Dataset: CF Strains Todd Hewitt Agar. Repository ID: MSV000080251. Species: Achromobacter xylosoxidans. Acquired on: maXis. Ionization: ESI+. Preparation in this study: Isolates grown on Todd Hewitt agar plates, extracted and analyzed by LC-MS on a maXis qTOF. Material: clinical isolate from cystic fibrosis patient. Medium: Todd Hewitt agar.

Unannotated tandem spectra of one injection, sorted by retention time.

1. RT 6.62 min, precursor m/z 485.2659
<peaks>
#1 177.109 <41>
#2 236.032 <58>
#3 251.241 <47>
#4 325.275 <211>
#5 326.275 <50>
#6 365.260 <51>
#7 427.217 <226>
#8 445.231 <999>
#9 446.232 <82>
#10 461.194 <56>
</peaks>

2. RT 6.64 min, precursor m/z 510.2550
<peaks>
#1 167.979 <393>
#2 168.133 <138>
#3 177.114 <144>
#4 243.084 <142>
#5 322.058 <144>
#6 344.999 <155>
#7 449.204 <999>
#8 450.208 <315>
#9 467.214 <200>
#10 510.252 <255>
</peaks>

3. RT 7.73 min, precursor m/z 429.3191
<peaks>
#1 51.977 <72>
#2 134.021 <108>
#3 158.906 <72>
#4 232.761 <77>
#5 238.952 <92>
#6 312.297 <75>
#7 324.323 <150>
#8 339.213 <72>
#9 385.116 <77>
#10 429.316 <999>
</peaks>

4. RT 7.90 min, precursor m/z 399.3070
<peaks>
#1 136.093 <125>
#2 145.976 <127>
#3 201.076 <116>
#4 212.096 <130>
#5 253.179 <150>
#6 308.665 <114>
#7 338.209 <114>
#8 343.141 <266>
#9 356.218 <132>
#10 399.308 <999>
</peaks>

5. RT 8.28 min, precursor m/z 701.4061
<peaks>
#1 134.018 <186>
#2 216.917 <152>
#3 217.043 <181>
#4 233.222 <159>
#5 250.898 <176>
#6 294.277 <226>
#7 363.890 <176>
#8 563.502 <999>
#9 563.577 <162>
#10 564.507 <395>
</peaks>

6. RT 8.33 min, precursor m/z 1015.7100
<peaks>
#1 349.188 <85>
#2 358.168 <79>
#3 417.015 <87>
#4 454.296 <94>
#5 619.162 <82>
#6 663.467 <104>
#7 684.856 <88>
#8 685.433 <999>
#9 686.437 <889>
#10 687.437 <176>
</peaks>

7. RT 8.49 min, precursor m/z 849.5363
<peaks>
#1 234.185 <110>
#2 259.094 <109>
#3 314.173 <93>
#4 465.339 <165>
#5 495.038 <95>
#6 519.260 <999>
#7 520.267 <423>
#8 521.274 <115>
#9 607.185 <99>
#10 807.994 <174>
</peaks>

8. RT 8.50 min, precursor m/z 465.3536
<peaks>
#1 102.088 <85>
#2 185.947 <94>
#3 186.947 <88>
#4 209.144 <87>
#5 305.877 <85>
#6 311.294 <158>
#7 313.173 <96>
#8 353.226 <182>
#9 368.348 <113>
#10 465.353 <999>
</peaks>

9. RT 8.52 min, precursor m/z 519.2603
<peaks>
#1 106.084 <130>
#2 128.070 <130>
#3 134.117 <163>
#4 138.102 <154>
#5 191.067 <158>
#6 251.047 <130>
#7 283.257 <189>
#8 516.353 <250>
#9 517.349 <229>
#10 519.254 <999>
</peaks>

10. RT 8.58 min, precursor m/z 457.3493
<peaks>
#1 110.097 <106>
#2 142.130 <87>
#3 151.110 <89>
#4 167.029 <92>
#5 270.169 <86>
#6 277.227 <82>
#7 299.758 <83>
#8 350.798 <89>
#9 373.152 <80>
#10 457.347 <999>
</peaks>

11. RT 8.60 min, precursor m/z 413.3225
<peaks>
#1 107.087 <79>
#2 119.084 <67>
#3 141.092 <75>
#4 153.084 <102>
#5 160.033 <63>
#6 178.086 <86>
#7 261.053 <67>
#8 355.011 <68>
#9 411.318 <62>
#10 413.323 <999>
</peaks>

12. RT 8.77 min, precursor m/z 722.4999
<peaks>
#1 439.195 <77>
#2 551.327 <108>
#3 578.528 <163>
#4 607.387 <232>
#5 608.401 <90>
#6 663.445 <87>
#7 664.465 <139>
#8 685.434 <999>
#9 686.438 <99>
#10 719.494 <134>
</peaks>

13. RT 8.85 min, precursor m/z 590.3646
<peaks>
#1 150.125 <308>
#2 205.119 <261>
#3 216.135 <248>
#4 234.153 <410>
#5 262.143 <316>
#6 418.217 <263>
#7 530.345 <540>
#8 587.414 <623>
#9 588.413 <441>
#10 590.365 <999>
</peaks>

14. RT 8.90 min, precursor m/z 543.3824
<peaks>
#1 117.127 <103>
#2 132.101 <140>
#3 134.074 <117>
#4 139.073 <113>
#5 189.053 <111>
#6 191.070 <108>
#7 227.208 <99>
#8 282.886 <101>
#9 300.808 <99>
#10 543.388 <999>
</peaks>

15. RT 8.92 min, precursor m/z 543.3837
<peaks>
#1 137.106 <168>
#2 183.122 <156>
#3 206.128 <149>
#4 217.858 <144>
#5 225.067 <151>
#6 424.973 <170>
#7 534.317 <168>
#8 540.524 <149>
#9 541.373 <158>
#10 543.386 <999>
</peaks>

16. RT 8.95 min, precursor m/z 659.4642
<peaks>
#1 117.091 <112>
#2 186.117 <102>
#3 206.137 <150>
#4 233.169 <112>
#5 495.267 <311>
#6 521.447 <98>
#7 523.469 <84>
#8 551.323 <531>
#9 607.387 <999>
#10 608.399 <122>
</peaks>

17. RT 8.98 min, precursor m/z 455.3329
<peaks>
#1 86.096 <119>
#2 165.110 <90>
#3 176.068 <104>
#4 195.097 <96>
#5 227.195 <98>
#6 295.126 <91>
#7 301.203 <98>
#8 352.360 <145>
#9 413.220 <101>
#10 455.331 <999>
</peaks>

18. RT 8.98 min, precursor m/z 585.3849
<peaks>
#1 123.120 <405>
#2 283.702 <192>
#3 301.210 <268>
#4 311.300 <294>
#5 368.351 <999>
#6 369.369 <281>
#7 413.252 <213>
#8 421.254 <613>
#9 422.258 <208>
#10 583.467 <245>
</peaks>

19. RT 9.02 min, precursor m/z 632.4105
<peaks>
#1 177.111 <121>
#2 196.112 <118>
#3 216.136 <123>
#4 282.157 <118>
#5 348.147 <136>
#6 460.266 <213>
#7 520.283 <225>
#8 572.395 <144>
#9 630.401 <218>
#10 632.409 <999>
</peaks>

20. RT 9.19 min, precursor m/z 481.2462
<peaks>
#1 135.116 <141>
#2 185.773 <115>
#3 235.239 <106>
#4 287.195 <141>
#5 313.275 <102>
#6 331.176 <102>
#7 352.210 <141>
#8 425.177 <104>
#9 456.366 <111>
#10 481.249 <999>
</peaks>

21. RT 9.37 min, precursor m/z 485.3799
<peaks>
#1 111.117 <116>
#2 149.060 <118>
#3 269.138 <90>
#4 278.178 <97>
#5 284.269 <105>
#6 315.167 <114>
#7 343.137 <105>
#8 446.273 <129>
#9 482.521 <103>
#10 485.378 <999>
</peaks>

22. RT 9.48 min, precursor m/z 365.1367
<peaks>
#1 105.032 <799>
#2 111.046 <784>
#3 127.116 <983>
#4 183.189 <645>
#5 184.886 <707>
#6 254.095 <645>
#7 274.918 <615>
#8 284.292 <938>
#9 363.326 <938>
#10 365.138 <999>
</peaks>

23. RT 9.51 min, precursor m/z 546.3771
<peaks>
#1 139.075 <143>
#2 163.074 <162>
#3 167.071 <230>
#4 183.065 <206>
#5 185.082 <139>
#6 225.075 <184>
#7 371.258 <159>
#8 434.250 <293>
#9 544.357 <243>
#10 546.375 <999>
</peaks>

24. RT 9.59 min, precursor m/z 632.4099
<peaks>
#1 220.135 <322>
#2 248.127 <485>
#3 266.139 <522>
#4 293.171 <310>
#5 294.171 <360>
#6 327.169 <315>
#7 342.026 <235>
#8 356.062 <242>
#9 515.327 <220>
#10 632.410 <999>
</peaks>

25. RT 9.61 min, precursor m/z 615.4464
<peaks>
#1 133.084 <124>
#2 177.111 <97>
#3 229.148 <108>
#4 239.152 <108>
#5 261.159 <105>
#6 291.307 <124>
#7 295.239 <109>
#8 530.821 <100>
#9 613.340 <120>
#10 615.444 <999>
</peaks>

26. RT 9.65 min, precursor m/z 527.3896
<peaks>
#1 121.064 <77>
#2 123.118 <53>
#3 177.093 <61>
#4 191.180 <58>
#5 224.879 <64>
#6 350.117 <55>
#7 384.325 <68>
#8 450.474 <59>
#9 469.359 <53>
#10 527.393 <999>
</peaks>

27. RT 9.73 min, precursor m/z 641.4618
<peaks>
#1 188.142 <218>
#2 216.139 <294>
#3 234.146 <413>
#4 262.143 <429>
#5 278.137 <248>
#6 280.153 <862>
#7 298.163 <294>
#8 477.321 <999>
#9 478.321 <542>
#10 639.410 <326>
</peaks>

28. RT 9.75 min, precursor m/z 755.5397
<peaks>
#1 117.090 <791>
#2 186.124 <835>
#3 215.144 <382>
#4 233.175 <999>
#5 244.165 <474>
#6 291.216 <464>
#7 607.379 <419>
#8 664.458 <562>
#9 753.437 <453>
#10 755.531 <436>
</peaks>

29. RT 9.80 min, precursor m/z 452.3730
<peaks>
#1 136.111 <160>
#2 150.091 <157>
#3 164.105 <152>
#4 171.008 <119>
#5 189.016 <95>
#6 210.112 <124>
#7 301.139 <472>
#8 302.140 <132>
#9 413.265 <999>
#10 414.266 <337>
</peaks>

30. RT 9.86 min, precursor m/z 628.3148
<peaks>
#1 154.025 <90>
#2 200.098 <51>
#3 242.287 <135>
#4 299.262 <52>
#5 441.215 <130>
#6 441.306 <49>
#7 442.219 <51>
#8 497.279 <999>
#9 498.279 <381>
#10 628.312 <290>
</peaks>

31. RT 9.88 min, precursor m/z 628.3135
<peaks>
#1 117.090 <54>
#2 242.289 <67>
#3 413.262 <54>
#4 441.215 <74>
#5 442.219 <78>
#6 497.279 <999>
#7 498.281 <227>
#8 499.280 <116>
#9 515.288 <68>
#10 628.312 <146>
</peaks>

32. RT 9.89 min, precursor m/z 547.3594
<peaks>
#1 157.082 <999>
#2 158.088 <129>
#3 181.078 <82>
#4 248.134 <113>
#5 265.096 <76>
#6 301.132 <261>
#7 413.265 <576>
#8 414.270 <236>
#9 545.333 <142>
#10 545.363 <151>
</peaks>

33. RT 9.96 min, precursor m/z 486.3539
<peaks>
#1 156.176 <131>
#2 265.059 <206>
#3 353.294 <147>
#4 373.188 <138>
#5 374.234 <347>
#6 375.237 <173>
#7 376.223 <129>
#8 483.393 <142>
#9 484.326 <142>
#10 486.352 <999>
</peaks>

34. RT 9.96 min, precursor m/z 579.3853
<peaks>
#1 259.152 <90>
#2 389.314 <94>
#3 465.247 <103>
#4 466.249 <139>
#5 467.264 <205>
#6 523.316 <168>
#7 537.303 <149>
#8 538.318 <95>
#9 577.369 <484>
#10 579.385 <999>
</peaks>

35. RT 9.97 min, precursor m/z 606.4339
<peaks>
#1 189.129 <314>
#2 258.150 <413>
#3 276.161 <999>
#4 277.163 <262>
#5 322.165 <387>
#6 336.179 <372>
#7 337.182 <278>
#8 364.175 <182>
#9 434.287 <471>
#10 606.435 <599>
</peaks>

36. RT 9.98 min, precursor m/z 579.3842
<peaks>
#1 255.119 <82>
#2 340.656 <81>
#3 413.253 <89>
#4 441.202 <82>
#5 465.238 <155>
#6 467.257 <202>
#7 523.313 <103>
#8 577.371 <248>
#9 577.439 <80>
#10 579.387 <999>
</peaks>

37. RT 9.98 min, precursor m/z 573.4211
<peaks>
#1 175.109 <266>
#2 184.899 <154>
#3 195.145 <162>
#4 221.042 <185>
#5 265.132 <225>
#6 331.237 <268>
#7 415.283 <175>
#8 460.262 <162>
#9 461.298 <296>
#10 573.419 <999>
</peaks>

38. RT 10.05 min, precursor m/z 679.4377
<peaks>
#1 195.104 <219>
#2 257.102 <190>
#3 313.161 <197>
#4 495.269 <277>
#5 536.472 <188>
#6 551.326 <192>
#7 607.390 <209>
#8 664.456 <188>
#9 677.415 <661>
#10 679.437 <999>
</peaks>

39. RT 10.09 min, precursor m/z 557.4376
<peaks>
#1 87.043 <56>
#2 109.098 <36>
#3 184.902 <43>
#4 239.139 <36>
#5 332.121 <37>
#6 349.771 <38>
#7 534.087 <38>
#8 555.378 <59>
#9 555.434 <47>
#10 557.438 <999>
</peaks>

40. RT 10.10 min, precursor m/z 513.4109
<peaks>
#1 186.902 <34>
#2 256.260 <34>
#3 258.148 <38>
#4 297.878 <36>
#5 305.078 <47>
#6 319.132 <35>
#7 371.161 <38>
#8 401.215 <32>
#9 475.312 <42>
#10 513.410 <999>
</peaks>

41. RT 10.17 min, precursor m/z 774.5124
<peaks>
#1 219.169 <99>
#2 291.215 <93>
#3 295.118 <87>
#4 334.161 <137>
#5 352.181 <89>
#6 714.493 <190>
#7 715.498 <73>
#8 772.015 <66>
#9 772.502 <198>
#10 774.511 <999>
</peaks>

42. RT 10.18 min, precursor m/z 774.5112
<peaks>
#1 125.133 <80>
#2 317.154 <77>
#3 335.167 <82>
#4 491.449 <75>
#5 663.390 <84>
#6 712.476 <140>
#7 714.503 <111>
#8 716.505 <82>
#9 772.495 <256>
#10 774.512 <999>
</peaks>

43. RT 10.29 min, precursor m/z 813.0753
<peaks>
#1 117.092 <999>
#2 186.124 <639>
#3 200.119 <628>
#4 215.146 <644>
#5 233.175 <768>
#6 245.172 <650>
#7 291.207 <660>
#8 302.707 <865>
#9 748.470 <876>
#10 813.081 <924>
</peaks>

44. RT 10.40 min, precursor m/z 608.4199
<peaks>
#1 225.077 <593>
#2 283.258 <390>
#3 409.265 <421>
#4 433.250 <390>
#5 495.291 <542>
#6 496.310 <533>
#7 547.395 <476>
#8 605.403 <963>
#9 606.409 <816>
#10 608.421 <999>
</peaks>

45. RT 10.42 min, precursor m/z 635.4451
<peaks>
#1 53.056 <163>
#2 307.105 <206>
#3 363.176 <326>
#4 364.178 <217>
#5 420.240 <178>
#6 521.310 <332>
#7 524.330 <206>
#8 633.433 <888>
#9 633.500 <171>
#10 635.447 <999>
</peaks>

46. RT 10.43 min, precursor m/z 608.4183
<peaks>
#1 86.098 <351>
#2 225.079 <370>
#3 227.092 <288>
#4 363.172 <271>
#5 433.255 <390>
#6 495.290 <526>
#7 496.294 <301>
#8 605.400 <562>
#9 606.401 <999>
#10 608.425 <910>
</peaks>

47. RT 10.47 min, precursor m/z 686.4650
<peaks>
#1 115.074 <279>
#2 164.008 <733>
#3 306.133 <266>
#4 430.296 <261>
#5 519.365 <999>
#6 523.467 <614>
#7 628.438 <256>
#8 644.424 <258>
#9 683.429 <413>
#10 684.502 <269>
</peaks>

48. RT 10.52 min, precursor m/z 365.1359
<peaks>
#1 107.087 <999>
#2 140.081 <935>
#3 183.181 <886>
#4 184.174 <967>
#5 184.894 <983>
#6 208.088 <919>
#7 256.098 <854>
#8 284.299 <902>
#9 337.234 <886>
#10 365.139 <902>
</peaks>

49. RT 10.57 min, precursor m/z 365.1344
<peaks>
#1 90.977 <661>
#2 109.102 <808>
#3 116.152 <793>
#4 120.021 <999>
#5 157.079 <793>
#6 173.014 <735>
#7 183.183 <705>
#8 280.217 <925>
#9 284.287 <925>
#10 363.159 <735>
</peaks>

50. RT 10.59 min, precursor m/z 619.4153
<peaks>
#1 123.039 <177>
#2 375.229 <203>
#3 429.307 <180>
#4 515.882 <177>
#5 576.616 <185>
#6 594.399 <194>
#7 616.508 <229>
#8 617.466 <249>
#9 617.913 <191>
#10 619.416 <999>
</peaks>

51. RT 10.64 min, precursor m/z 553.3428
<peaks>
#1 127.141 <119>
#2 177.118 <128>
#3 197.155 <119>
#4 298.345 <134>
#5 322.279 <128>
#6 497.280 <265>
#7 550.625 <999>
#8 551.356 <293>
#9 551.401 <152>
#10 551.634 <479>
</peaks>

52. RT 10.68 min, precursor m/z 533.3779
<peaks>
#1 80.948 <154>
#2 229.115 <176>
#3 235.788 <154>
#4 281.293 <274>
#5 282.278 <999>
#6 299.302 <361>
#7 376.277 <152>
#8 443.376 <161>
#9 485.447 <166>
#10 531.386 <262>
</peaks>

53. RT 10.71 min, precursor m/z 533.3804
<peaks>
#1 198.962 <114>
#2 281.296 <143>
#3 282.278 <999>
#4 299.306 <210>
#5 378.300 <98>
#6 413.010 <100>
#7 496.494 <97>
#8 531.350 <237>
#9 531.386 <168>
#10 533.375 <255>
</peaks>

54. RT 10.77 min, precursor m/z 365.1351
<peaks>
#1 123.085 <816>
#2 134.111 <830>
#3 135.114 <830>
#4 158.058 <844>
#5 176.145 <816>
#6 177.090 <760>
#7 177.127 <886>
#8 204.237 <760>
#9 250.889 <689>
#10 307.109 <999>
</peaks>

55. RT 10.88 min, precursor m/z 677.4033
<peaks>
#1 279.132 <166>
#2 313.190 <166>
#3 380.251 <300>
#4 391.258 <426>
#5 471.377 <163>
#6 545.411 <181>
#7 623.026 <174>
#8 674.620 <181>
#9 675.489 <279>
#10 677.402 <999>
</peaks>

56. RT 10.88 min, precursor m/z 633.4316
<peaks>
#1 242.964 <75>
#2 371.169 <93>
#3 408.968 <72>
#4 467.212 <69>
#5 521.309 <226>
#6 522.310 <98>
#7 523.334 <174>
#8 631.396 <86>
#9 631.508 <72>
#10 633.431 <999>
</peaks>

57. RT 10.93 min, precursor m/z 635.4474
<peaks>
#1 135.079 <67>
#2 178.124 <66>
#3 521.311 <129>
#4 522.308 <93>
#5 523.314 <197>
#6 524.328 <70>
#7 632.455 <83>
#8 633.430 <451>
#9 633.509 <86>
#10 635.446 <999>
</peaks>

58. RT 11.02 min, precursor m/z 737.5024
<peaks>
#1 221.080 <141>
#2 223.100 <138>
#3 239.095 <154>
#4 258.110 <155>
#5 597.477 <138>
#6 733.485 <290>
#7 734.510 <231>
#8 735.440 <582>
#9 735.500 <999>
#10 735.597 <143>
</peaks>

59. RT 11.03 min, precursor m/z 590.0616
<peaks>
#1 117.093 <161>
#2 186.131 <314>
#3 189.108 <164>
#4 322.711 <170>
#5 506.435 <175>
#6 587.494 <186>
#7 587.547 <999>
#8 588.372 <260>
#9 588.547 <677>
#10 590.060 <262>
</peaks>

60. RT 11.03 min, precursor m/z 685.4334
<peaks>
#1 164.010 <507>
#2 261.127 <251>
#3 355.062 <266>
#4 431.089 <182>
#5 481.315 <174>
#6 523.469 <451>
#7 643.434 <236>
#8 683.433 <774>
#9 683.492 <223>
#10 685.433 <999>
</peaks>

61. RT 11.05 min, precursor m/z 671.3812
<peaks>
#1 176.065 <127>
#2 282.886 <104>
#3 311.290 <112>
#4 318.227 <106>
#5 318.876 <131>
#6 369.199 <125>
#7 555.438 <108>
#8 629.398 <131>
#9 669.430 <338>
#10 671.382 <999>
</peaks>

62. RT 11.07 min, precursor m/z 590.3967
<peaks>
#1 131.846 <175>
#2 234.179 <161>
#3 380.251 <164>
#4 385.245 <161>
#5 471.493 <178>
#6 587.551 <999>
#7 587.629 <194>
#8 588.466 <242>
#9 588.551 <734>
#10 590.405 <205>
</peaks>

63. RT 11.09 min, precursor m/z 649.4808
<peaks>
#1 211.060 <539>
#2 229.070 <311>
#3 230.076 <169>
#4 245.120 <204>
#5 286.147 <157>
#6 416.271 <197>
#7 475.303 <181>
#8 535.326 <165>
#9 536.317 <196>
#10 647.444 <999>
</peaks>

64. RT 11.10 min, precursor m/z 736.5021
<peaks>
#1 237.077 <422>
#2 239.092 <562>
#3 279.087 <547>
#4 344.789 <383>
#5 721.223 <403>
#6 733.480 <587>
#7 733.997 <606>
#8 734.490 <577>
#9 734.527 <378>
#10 736.506 <999>
</peaks>

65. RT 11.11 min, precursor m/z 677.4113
<peaks>
#1 81.913 <159>
#2 213.148 <133>
#3 220.879 <135>
#4 243.156 <153>
#5 313.697 <170>
#6 353.212 <139>
#7 449.394 <126>
#8 675.492 <365>
#9 675.539 <265>
#10 677.408 <999>
</peaks>

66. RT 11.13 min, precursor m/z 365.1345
<peaks>
#1 155.068 <666>
#2 158.961 <637>
#3 161.021 <796>
#4 162.053 <666>
#5 183.183 <869>
#6 186.180 <869>
#7 261.130 <652>
#8 334.873 <999>
#9 340.829 <796>
#10 365.134 <739>
</peaks>

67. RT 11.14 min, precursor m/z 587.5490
<peaks>
#1 90.991 <109>
#2 158.939 <89>
#3 176.065 <100>
#4 272.196 <92>
#5 341.071 <89>
#6 385.170 <90>
#7 430.281 <84>
#8 505.327 <153>
#9 555.374 <87>
#10 587.547 <999>
</peaks>

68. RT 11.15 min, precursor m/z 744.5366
<peaks>
#1 308.156 <158>
#2 342.221 <121>
#3 603.537 <147>
#4 632.411 <302>
#5 645.383 <139>
#6 647.366 <123>
#7 697.741 <117>
#8 741.486 <141>
#9 742.542 <248>
#10 744.536 <999>
</peaks>

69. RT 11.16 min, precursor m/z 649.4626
<peaks>
#1 190.121 <94>
#2 213.075 <157>
#3 229.068 <87>
#4 286.144 <105>
#5 304.151 <103>
#6 537.336 <158>
#7 538.346 <97>
#8 589.438 <97>
#9 647.443 <582>
#10 649.464 <999>
</peaks>

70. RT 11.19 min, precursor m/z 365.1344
<peaks>
#1 83.083 <495>
#2 90.977 <760>
#3 130.153 <566>
#4 162.053 <557>
#5 166.161 <999>
#6 183.117 <557>
#7 245.075 <424>
#8 256.270 <460>
#9 272.770 <469>
#10 365.135 <433>
</peaks>

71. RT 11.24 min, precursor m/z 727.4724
<peaks>
#1 164.010 <999>
#2 200.122 <449>
#3 236.188 <436>
#4 251.087 <476>
#5 294.131 <804>
#6 438.284 <516>
#7 589.502 <490>
#8 679.611 <429>
#9 685.436 <925>
#10 686.442 <845>
</peaks>

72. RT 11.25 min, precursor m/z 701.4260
<peaks>
#1 175.132 <313>
#2 176.076 <276>
#3 226.920 <264>
#4 251.235 <254>
#5 322.822 <236>
#6 563.500 <999>
#7 564.498 <322>
#8 698.474 <490>
#9 699.414 <766>
#10 701.431 <475>
</peaks>

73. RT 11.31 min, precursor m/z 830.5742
<peaks>
#1 115.115 <126>
#2 191.037 <179>
#3 215.147 <126>
#4 264.844 <134>
#5 353.190 <150>
#6 367.278 <122>
#7 656.415 <126>
#8 760.593 <120>
#9 770.553 <140>
#10 830.577 <999>
</peaks>

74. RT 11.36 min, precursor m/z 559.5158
<peaks>
#1 83.050 <257>
#2 95.084 <232>
#3 183.122 <232>
#4 334.109 <214>
#5 373.152 <239>
#6 449.282 <310>
#7 515.330 <510>
#8 557.428 <364>
#9 557.500 <539>
#10 559.514 <999>
</peaks>

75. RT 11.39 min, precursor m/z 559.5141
<peaks>
#1 175.789 <210>
#2 220.962 <202>
#3 273.069 <196>
#4 295.146 <207>
#5 515.309 <251>
#6 516.328 <263>
#7 557.402 <225>
#8 557.437 <237>
#9 557.489 <207>
#10 559.513 <999>
</peaks>

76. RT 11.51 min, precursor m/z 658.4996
<peaks>
#1 87.043 <33>
#2 225.075 <67>
#3 434.252 <38>
#4 435.255 <43>
#5 544.353 <32>
#6 546.375 <229>
#7 547.376 <95>
#8 548.383 <49>
#9 656.483 <117>
#10 658.499 <999>
</peaks>

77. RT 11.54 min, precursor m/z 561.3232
<peaks>
#1 80.942 <119>
#2 158.965 <130>
#3 281.293 <130>
#4 282.276 <148>
#5 310.307 <173>
#6 378.768 <117>
#7 520.397 <117>
#8 559.376 <443>
#9 559.517 <511>
#10 561.324 <999>
</peaks>

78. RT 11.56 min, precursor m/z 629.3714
<peaks>
#1 175.036 <182>
#2 226.947 <127>
#3 232.916 <131>
#4 245.219 <147>
#5 265.229 <141>
#6 352.230 <125>
#7 360.988 <139>
#8 501.749 <131>
#9 546.461 <127>
#10 629.372 <999>
</peaks>

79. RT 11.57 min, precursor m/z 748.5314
<peaks>
#1 477.756 <223>
#2 554.858 <232>
#3 666.520 <345>
#4 688.503 <672>
#5 689.519 <409>
#6 702.399 <397>
#7 703.392 <428>
#8 744.569 <385>
#9 746.412 <220>
#10 748.522 <999>
</peaks>

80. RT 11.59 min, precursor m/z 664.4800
<peaks>
#1 87.037 <214>
#2 188.111 <225>
#3 302.252 <214>
#4 523.473 <487>
#5 524.478 <343>
#6 608.381 <279>
#7 661.462 <999>
#8 662.459 <495>
#9 662.756 <214>
#10 664.481 <745>
</peaks>

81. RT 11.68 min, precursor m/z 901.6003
<peaks>
#1 87.043 <385>
#2 99.080 <180>
#3 175.135 <253>
#4 200.119 <503>
#5 203.127 <234>
#6 258.162 <331>
#7 273.196 <213>
#8 899.602 <191>
#9 899.624 <246>
#10 901.596 <999>
</peaks>

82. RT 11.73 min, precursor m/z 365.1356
<peaks>
#1 90.987 <580>
#2 162.049 <688>
#3 184.168 <540>
#4 218.172 <607>
#5 227.118 <419>
#6 239.094 <459>
#7 295.789 <607>
#8 327.353 <999>
#9 349.315 <446>
</peaks>

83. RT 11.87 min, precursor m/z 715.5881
<peaks>
#1 117.094 <183>
#2 130.161 <928>
#3 131.162 <229>
#4 273.187 <181>
#5 474.313 <362>
#6 530.377 <492>
#7 531.374 <236>
#8 577.530 <181>
#9 586.438 <999>
#10 587.449 <351>
</peaks>

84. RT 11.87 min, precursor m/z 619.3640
<peaks>
#1 187.112 <194>
#2 277.231 <185>
#3 393.952 <174>
#4 409.261 <224>
#5 418.246 <285>
#6 447.290 <163>
#7 586.444 <318>
#8 616.588 <205>
#9 617.434 <257>
#10 619.367 <999>
</peaks>

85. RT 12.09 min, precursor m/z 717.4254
<peaks>
#1 220.124 <144>
#2 361.861 <150>
#3 380.268 <155>
#4 429.316 <146>
#5 497.280 <999>
#6 498.281 <247>
#7 499.294 <236>
#8 608.397 <171>
#9 608.431 <186>
#10 717.423 <272>
</peaks>

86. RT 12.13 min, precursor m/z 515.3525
<peaks>
#1 107.968 <121>
#2 162.056 <134>
#3 176.062 <256>
#4 188.990 <128>
#5 216.917 <193>
#6 256.257 <117>
#7 333.187 <119>
#8 471.333 <128>
#9 497.460 <124>
#10 515.355 <999>
</peaks>

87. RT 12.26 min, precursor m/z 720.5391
<peaks>
#1 179.107 <118>
#2 215.141 <120>
#3 289.143 <153>
#4 301.209 <147>
#5 324.139 <140>
#6 447.374 <129>
#7 494.348 <136>
#8 497.298 <134>
#9 608.414 <200>
#10 720.543 <999>
</peaks>

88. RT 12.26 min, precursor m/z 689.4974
<peaks>
#1 86.098 <157>
#2 146.953 <139>
#3 372.830 <133>
#4 465.248 <166>
#5 466.246 <139>
#6 621.445 <131>
#7 686.444 <361>
#8 687.437 <206>
#9 687.492 <143>
#10 689.497 <999>
</peaks>

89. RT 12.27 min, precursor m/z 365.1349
<peaks>
#1 90.985 <714>
#2 134.998 <579>
#3 162.992 <491>
#4 183.188 <523>
#5 226.955 <999>
#6 229.075 <500>
#7 254.777 <523>
#8 288.355 <491>
#9 291.208 <571>
#10 324.333 <500>
</peaks>

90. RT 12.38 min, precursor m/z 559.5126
<peaks>
#1 115.081 <518>
#2 135.001 <631>
#3 218.926 <487>
#4 226.950 <643>
#5 515.323 <543>
#6 516.312 <593>
#7 545.862 <475>
#8 556.311 <543>
#9 557.287 <681>
#10 559.514 <999>
</peaks>

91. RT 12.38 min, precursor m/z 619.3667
<peaks>
#1 130.160 <205>
#2 135.006 <194>
#3 243.944 <185>
#4 371.166 <208>
#5 553.324 <185>
#6 583.858 <188>
#7 587.789 <174>
#8 616.593 <263>
#9 617.568 <188>
#10 619.368 <999>
</peaks>

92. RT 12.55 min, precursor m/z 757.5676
<peaks>
#1 175.134 <174>
#2 200.116 <113>
#3 223.070 <113>
#4 261.175 <124>
#5 300.055 <108>
#6 357.070 <128>
#7 645.459 <146>
#8 692.501 <162>
#9 693.529 <124>
#10 757.569 <999>
</peaks>

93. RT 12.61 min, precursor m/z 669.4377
<peaks>
#1 175.133 <87>
#2 176.060 <120>
#3 242.936 <88>
#4 311.293 <110>
#5 399.853 <91>
#6 468.197 <124>
#7 538.991 <88>
#8 562.361 <101>
#9 666.979 <91>
#10 669.439 <999>
</peaks>

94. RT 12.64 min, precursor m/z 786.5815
<peaks>
#1 134.092 <128>
#2 280.084 <155>
#3 297.995 <159>
#4 380.821 <147>
#5 391.293 <151>
#6 468.313 <147>
#7 572.856 <135>
#8 783.641 <135>
#9 784.569 <257>
#10 786.585 <999>
</peaks>

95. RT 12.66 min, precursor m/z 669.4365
<peaks>
#1 87.047 <127>
#2 158.963 <120>
#3 195.089 <142>
#4 226.947 <238>
#5 311.290 <283>
#6 467.198 <127>
#7 516.361 <120>
#8 592.976 <120>
#9 604.343 <124>
#10 669.439 <999>
</peaks>

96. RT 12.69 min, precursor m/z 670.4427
<peaks>
#1 101.104 <425>
#2 215.141 <385>
#3 221.171 <465>
#4 298.043 <396>
#5 298.970 <586>
#6 467.109 <402>
#7 640.383 <390>
#8 655.992 <494>
#9 667.398 <413>
#10 670.440 <999>
</peaks>

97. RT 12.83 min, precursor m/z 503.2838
<peaks>
#1 154.057 <134>
#2 162.011 <138>
#3 184.890 <202>
#4 399.232 <178>
#5 437.190 <118>
#6 457.273 <271>
#7 458.282 <149>
#8 489.314 <122>
#9 501.368 <130>
#10 503.279 <999>
</peaks>

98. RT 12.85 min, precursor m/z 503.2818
<peaks>
#1 134.021 <154>
#2 175.031 <144>
#3 184.883 <166>
#4 199.007 <154>
#5 200.052 <161>
#6 376.200 <159>
#7 457.283 <197>
#8 501.371 <217>
#9 501.432 <176>
#10 503.284 <999>
</peaks>

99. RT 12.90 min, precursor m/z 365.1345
<peaks>
#1 119.069 <452>
#2 134.978 <408>
#3 158.075 <556>
#4 183.186 <999>
#5 184.175 <599>
#6 240.260 <565>
#7 277.108 <469>
#8 338.125 <565>
#9 362.700 <582>
#10 363.194 <495>
</peaks>

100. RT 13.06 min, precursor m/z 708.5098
<peaks>
#1 495.267 <363>
#2 496.271 <159>
#3 551.330 <999>
#4 552.334 <236>
#5 607.390 <753>
#6 608.393 <446>
#7 609.397 <143>
#8 663.455 <689>
#9 664.455 <314>
#10 665.460 <148>
</peaks>

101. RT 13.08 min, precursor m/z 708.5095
<peaks>
#1 495.268 <310>
#2 496.267 <303>
#3 551.326 <999>
#4 552.333 <241>
#5 553.336 <115>
#6 607.389 <912>
#7 608.394 <392>
#8 663.453 <788>
#9 664.458 <462>
#10 665.454 <194>
</peaks>

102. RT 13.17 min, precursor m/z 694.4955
<peaks>
#1 226.952 <383>
#2 352.901 <221>
#3 495.261 <819>
#4 496.268 <252>
#5 551.326 <859>
#6 551.500 <266>
#7 607.391 <999>
#8 608.391 <640>
#9 663.452 <915>
#10 664.460 <822>
</peaks>

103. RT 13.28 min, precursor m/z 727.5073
<peaks>
#1 120.967 <109>
#2 164.009 <174>
#3 563.504 <72>
#4 564.502 <56>
#5 585.487 <124>
#6 586.495 <81>
#7 683.456 <79>
#8 685.435 <999>
#9 686.439 <339>
#10 687.441 <107>
</peaks>
